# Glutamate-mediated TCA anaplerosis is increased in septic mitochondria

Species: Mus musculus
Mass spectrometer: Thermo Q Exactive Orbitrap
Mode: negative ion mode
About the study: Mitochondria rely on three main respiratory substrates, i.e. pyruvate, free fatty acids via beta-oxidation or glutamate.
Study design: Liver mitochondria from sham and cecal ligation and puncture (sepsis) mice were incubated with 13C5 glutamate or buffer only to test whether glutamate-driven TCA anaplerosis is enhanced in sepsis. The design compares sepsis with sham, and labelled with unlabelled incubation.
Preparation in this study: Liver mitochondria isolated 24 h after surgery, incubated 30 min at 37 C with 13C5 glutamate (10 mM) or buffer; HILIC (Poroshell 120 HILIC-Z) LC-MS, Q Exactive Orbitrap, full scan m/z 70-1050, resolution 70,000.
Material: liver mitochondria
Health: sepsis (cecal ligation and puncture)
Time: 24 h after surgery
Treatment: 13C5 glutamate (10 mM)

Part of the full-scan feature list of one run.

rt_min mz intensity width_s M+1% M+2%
32.10 511.306 3.8e5 6 25 -
32.11 469.403 6.2e5 7 - -
32.12 582.283 8.4e5 10 30 -
32.12 606.283 5.8e5 11 - -
32.13 415.356 1.2e6 12 26 -
32.13 339.303 7.0e5 10 24 -
32.13 332.272 2.1e5 16 - -
32.14 346.288 2.8e5 18 - -
32.14 1049.554 2.4e5 10 - -
32.15 411.277 8.8e5 10 26 -
32.15 1025.555 7.9e5 9 - -
32.16 526.286 2.4e6 23 - -
32.16 489.279 6.3e5 6 32 -
32.16 500.299 5.0e5 19 - -
32.16 435.277 2.8e5 5 - -
32.16 459.329 2.4e5 16 39 -
32.17 1001.556 8.7e5 10 54 19
32.17 327.234 6.9e5 26 - -
32.17 503.288 4.5e5 21 - -
32.18 303.225 6.6e5 6 - -
32.18 1026.559 5.0e5 9 - -
32.18 977.557 4.6e5 11 - -
32.18 383.222 3.8e5 6 27 -
32.18 528.477 3.1e5 12 36 -
32.18 558.284 2.7e5 11 26 -
32.18 633.493 2.1e5 5 41 -
32.19 299.203 4.3e6 2 - -
32.19 297.281 3.4e5 21 26 -
32.20 303.234 1.3e6 28 24 -
32.20 527.288 3.6e5 18 - -
32.20 446.360 2.1e5 8 - -
32.20 357.313 2.0e5 13 - -
32.21 450.264 5.9e5 24 - -
32.21 524.301 3.9e5 6 - -
32.21 978.560 2.7e5 10 27 -
32.22 844.583 3.2e5 13 - -
32.22 524.259 2.9e5 11 - -
32.23 457.403 1.2e6 7 31 6
32.23 355.298 1.1e6 11 23 -
32.23 1045.608 2.4e5 19 - -
